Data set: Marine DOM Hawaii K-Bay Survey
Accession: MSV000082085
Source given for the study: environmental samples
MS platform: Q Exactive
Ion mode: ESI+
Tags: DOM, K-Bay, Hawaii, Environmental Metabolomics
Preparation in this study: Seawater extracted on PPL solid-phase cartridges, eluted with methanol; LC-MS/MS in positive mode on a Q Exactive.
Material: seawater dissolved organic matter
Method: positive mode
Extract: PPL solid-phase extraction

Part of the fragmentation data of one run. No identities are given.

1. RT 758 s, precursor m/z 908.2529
90.9767	120
91.0574	999
149.0452	172
158.9642	190
167.0555	486
168.0561	85
169.0526	71
221.0838	144
225.0431	376
226.0438	96
226.9516	294
227.0409	82
239.0948	586
240.0957	159
241.0923	146
285.0084	281
286.0097	118
287.0065	106
299.0614	500
300.0622	248
301.0591	216
355.0699	442
356.0715	291
357.0684	285
359.0286	539
360.0288	281
361.0271	285
362.0281	40
362.9247	43
429.0888	256
430.0889	181
431.0864	254
432.0860	74
447.3474	74

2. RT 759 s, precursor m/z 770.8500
90.9767	347
158.9642	482
226.9516	999
227.9551	40
294.9367	53
362.9264	258
430.9139	103

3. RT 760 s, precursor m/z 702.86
87.0442	60
90.9766	352
158.9641	535
226.9516	999
294.9370	43
362.9263	208
430.9126	54

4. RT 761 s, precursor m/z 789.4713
469.2771	208
470.2790	55
493.2775	101
721.4861	999
722.4897	501

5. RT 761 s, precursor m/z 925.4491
90.9766	265
158.9641	205
226.9519	201
259.0781	167
281.0603	50
299.0703	205
469.2780	340
470.2818	48
493.2753	213
494.2816	67
533.2683	121
721.4851	999
722.4901	635
743.4702	230
744.4678	44

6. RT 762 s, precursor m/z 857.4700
90.9767	46
158.9641	134
226.9514	121
469.2773	247
470.2777	43
493.2804	107
721.4868	999
722.4908	504

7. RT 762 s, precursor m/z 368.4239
80.9479	29
87.9770	30
90.9767	140
107.9667	29
147.0142	36
324.3260	527
368.4253	999

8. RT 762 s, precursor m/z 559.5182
519.2606	333
559.5174	999

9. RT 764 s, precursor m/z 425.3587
90.9768	43
162.9977	21
215.0884	19
337.0404	18
357.1471	71
385.1783	209
425.3602	999

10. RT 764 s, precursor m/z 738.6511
75.1001	35
87.0441	102
125.8822	21
132.9331	23
162.9969	32
298.9729	26
418.1657	25
440.0988	23
457.3763	513
458.3795	131
482.4652	26
519.2625	110
629.5299	29
738.6475	999

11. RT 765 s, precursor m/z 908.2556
90.9766	178
91.0575	999
124.0869	177
149.0451	182
158.9644	239
167.0558	550
168.0568	45
221.0849	163
225.0428	408
226.0435	153
226.9518	371
227.0209	49
227.0404	114
228.9562	52
239.0953	586
240.0959	184
241.0925	115
285.0086	335
286.0091	55
287.0073	138
299.0609	500
300.0627	275
301.0587	214
302.0562	50
355.0698	417
356.0700	310
357.0695	273
359.0290	570
360.0294	363
361.0265	378
362.9263	120
418.9959	52
429.0901	252
430.0901	183
431.0872	326
432.0847	45

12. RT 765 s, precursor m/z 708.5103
327.0777	129
383.1408	307
384.1440	80
439.2033	550
440.2067	169
495.2659	999
496.2692	374
551.3285	494
552.3318	213
607.3912	490
608.3945	275
663.4539	349
664.4573	225

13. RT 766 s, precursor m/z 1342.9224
327.0768	78
383.1406	216
384.1440	113
439.2030	505
440.2063	281
495.2655	999
496.2690	692
497.2704	75
551.3281	480
552.3314	391
553.3349	42
607.3909	422
608.3944	439
609.3965	66
663.4540	526
664.4573	614
665.4616	120

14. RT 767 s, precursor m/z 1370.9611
383.1413	173
439.2032	479
440.2076	91
495.2656	999
496.2692	260
551.3288	526
552.3315	134
607.3914	478
608.3955	151
663.4539	770
664.4580	254
708.5125	64

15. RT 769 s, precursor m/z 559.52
90.9765	50
226.9520	23
519.2608	480
559.5178	999

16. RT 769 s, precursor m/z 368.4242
87.9770	30
90.9767	155
147.0140	32
158.9643	36
324.3257	445
368.4252	999

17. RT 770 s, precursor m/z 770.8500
90.9766	347
109.0758	43
158.9642	514
226.9516	999
227.9545	42
294.9379	49
362.9265	228
430.9138	104

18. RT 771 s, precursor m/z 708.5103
327.0776	96
383.1405	309
384.1436	65
439.2032	542
440.2067	159
495.2655	999
496.2690	356
551.3281	482
552.3317	210
607.3911	512
608.3947	295
663.4532	378
664.4565	240

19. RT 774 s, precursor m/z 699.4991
87.0442	144
158.9646	55
226.9531	69
355.1654	40
411.1210	31
473.2928	34
483.3266	46
699.5022	999

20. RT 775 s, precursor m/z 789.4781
87.0442	54
90.9768	159
129.9869	42
158.9642	107
226.9519	188
325.2343	101
353.2675	125
551.2500	41
563.4645	999
564.4691	372
579.2776	44
789.4796	98

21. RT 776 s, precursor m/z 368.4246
90.9768	142
104.0083	39
107.9666	36
147.0143	36
158.9639	34
324.3257	458
368.4252	999

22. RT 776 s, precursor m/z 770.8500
90.9766	340
158.9641	468
226.9516	999
227.9552	52
294.9378	41
362.9264	221
430.9135	118

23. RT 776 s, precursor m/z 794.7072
87.0446	17
90.9770	19
158.9643	23
217.8587	17
221.9314	17
226.9523	41
244.0527	17
457.3764	222
458.3806	78
508.3877	19
513.4379	233
513.4954	17
514.4429	74
686.2926	22
794.7111	999

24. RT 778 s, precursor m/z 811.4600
87.0441	313
90.9768	146
91.9251	32
101.9301	31
158.9648	49
226.9531	56
265.9604	49
270.9860	127
329.0266	250
555.2205	367
556.2233	122
583.2482	224
584.2594	39
770.2900	34
811.4624	999

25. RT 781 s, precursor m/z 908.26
90.9765	335
91.0575	616
149.0452	77
158.9643	521
167.0556	335
168.0565	47
221.0848	92
225.0439	395
226.9515	999
227.9550	170
228.9567	49
239.0948	452
240.0951	89
241.0929	86
285.0100	196
287.0074	72
299.0602	333
300.0624	182
301.0585	95
355.0692	343
356.0688	201
357.0689	173
359.0289	488
360.0300	203
361.0266	222
362.9275	70
373.0814	50
375.0691	57
429.0876	89
430.0898	72
430.9130	73
431.0886	156
431.9191	52
432.0901	50
443.0924	47
722.0602	47

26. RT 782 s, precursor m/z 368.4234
90.9767	140
104.0081	24
107.9668	27
147.0141	29
158.9645	54
324.3259	474
368.4251	999

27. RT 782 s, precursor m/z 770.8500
90.9766	354
158.9642	511
226.9516	999
362.9263	226
430.9144	111

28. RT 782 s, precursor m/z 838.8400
90.9766	230
158.9642	409
226.9516	999
227.9547	51
294.9373	43
362.9261	247
430.9140	200

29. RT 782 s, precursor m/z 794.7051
87.0439	19
90.9767	72
91.9247	18
158.9645	89
226.9518	104
255.8954	18
371.1615	21
400.2403	18
457.3752	266
458.3802	90
513.4379	191
514.4432	43
794.7114	999

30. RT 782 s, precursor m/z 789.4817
87.0442	142
90.9768	149
158.9643	115
226.9518	292
243.9418	105
325.2346	126
563.3945	40
563.4642	999
564.4686	400
579.2812	50
789.4752	58

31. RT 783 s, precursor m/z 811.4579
80.9482	70
82.9451	43
87.0442	23
90.9768	96
107.9671	24
158.9639	89
198.9741	67
216.9234	74
218.9204	106
226.9516	136
243.9419	46
270.9850	130
273.1795	26
282.9726	13
286.9802	16
288.9967	43
301.2111	14
329.0274	217
437.8804	13
481.3134	16
555.2208	311
556.2251	80
583.2518	228
584.2540	64
811.4608	999

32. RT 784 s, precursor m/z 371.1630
90.9767	111
124.0869	999
125.0906	417
371.1632	94

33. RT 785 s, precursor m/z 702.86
90.9767	356
158.9641	462
226.9516	999
227.9549	41
294.9381	55
362.9264	214
430.9137	56

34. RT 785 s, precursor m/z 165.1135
83.0605	102
107.0604	290
115.9640	57
124.0869	999
125.0709	85
148.0868	360
165.1136	230

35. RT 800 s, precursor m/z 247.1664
84.9599	62
124.0869	999
125.0904	81
201.9432	45
223.9201	42
224.9272	395
224.9594	48
237.9081	143

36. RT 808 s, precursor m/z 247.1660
84.9597	107
124.0870	999
125.0906	76
201.9437	59
206.9481	110
223.9186	116
224.9273	703
224.9591	153
237.9082	239

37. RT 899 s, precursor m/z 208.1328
84.9598	999
102.9703	182
107.0490	43
120.9807	68
125.9862	136
143.9968	398
149.0598	563
150.0635	89
162.0072	46
174.9849	195
184.9692	750
185.9275	139
185.9691	53
203.9383	370
208.1331	410
